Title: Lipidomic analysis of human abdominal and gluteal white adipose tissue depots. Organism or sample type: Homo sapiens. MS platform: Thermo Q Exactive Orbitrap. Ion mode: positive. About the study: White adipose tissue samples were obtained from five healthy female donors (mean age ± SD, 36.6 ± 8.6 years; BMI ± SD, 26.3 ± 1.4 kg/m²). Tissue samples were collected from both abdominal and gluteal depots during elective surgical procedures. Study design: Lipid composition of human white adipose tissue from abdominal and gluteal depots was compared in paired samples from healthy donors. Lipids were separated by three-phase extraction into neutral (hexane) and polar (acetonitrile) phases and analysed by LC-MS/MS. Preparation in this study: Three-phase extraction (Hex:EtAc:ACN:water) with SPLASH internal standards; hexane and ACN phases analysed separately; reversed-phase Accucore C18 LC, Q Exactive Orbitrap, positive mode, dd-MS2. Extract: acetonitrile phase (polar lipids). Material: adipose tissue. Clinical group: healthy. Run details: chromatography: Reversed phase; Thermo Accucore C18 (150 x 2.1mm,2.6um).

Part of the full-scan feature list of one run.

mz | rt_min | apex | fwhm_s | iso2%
486.3799 | 2.53 | 1.4e5 | 13 | -
324.2902 | 2.53 | 1.3e5 | 11 | -
293.2480 | 2.53 | 7.1e4 | 72 | -
558.9054 | 2.53 | 7.0e4 | 82 | -
420.8248 | 2.53 | 5.0e4 | 91 | -
820.6008 | 2.58 | 3.3e5 | 13 | -
374.3633 | 2.58 | 3.2e5 | 8 | -
419.3171 | 2.58 | 2.6e5 | 11 | -
442.3534 | 2.58 | 1.8e5 | 13 | -
339.2899 | 2.58 | 1.4e5 | 48 | -
443.2920 | 2.58 | 1.1e5 | 11 | -
340.3580 | 2.58 | 5.4e4 | 88 | -
498.8426 | 2.58 | 4.8e4 | 93 | -
374.3441 | 2.62 | 3.2e5 | 11 | -
397.2956 | 2.62 | 3.0e5 | 13 | -
319.2849 | 2.62 | 2.9e5 | 19 | -
536.3905 | 2.62 | 1.3e5 | 77 | -
337.3147 | 2.62 | 6.1e4 | 16 | -
271.1544 | 2.62 | 5.5e4 | 19 | -
368.3163 | 2.62 | 4.4e4 | 11 | -
373.2356 | 2.66 | 4.3e5 | 16 | -
438.3223 | 2.66 | 3.3e5 | 13 | -
334.3111 | 2.66 | 2.1e5 | 8 | -
316.2851 | 2.66 | 1.8e5 | 13 | -
514.3770 | 2.66 | 1.8e5 | 91 | -
284.8704 | 2.66 | 1.6e5 | 147 | -
492.3648 | 2.66 | 1.6e5 | 37 | -
632.4379 | 2.66 | 1.4e5 | 11 | -
613.4266 | 2.66 | 8.4e4 | 21 | -
545.4619 | 2.66 | 5.1e4 | 88 | -
375.2511 | 2.71 | 3.3e5 | 13 | -
733.4046 | 2.71 | 1.7e5 | 24 | -
385.1789 | 2.71 | 1.4e5 | 61 | -
384.3113 | 2.71 | 1.3e5 | 13 | -
341.3056 | 2.71 | 1.2e5 | 83 | -
344.2285 | 2.71 | 1.0e5 | 85 | -
297.2066 | 2.71 | 8.3e4 | 16 | -
560.4166 | 2.71 | 8.2e4 | 19 | -
442.3350 | 2.71 | 8.1e4 | 16 | -
505.1283 | 2.71 | 4.7e4 | 21 | -
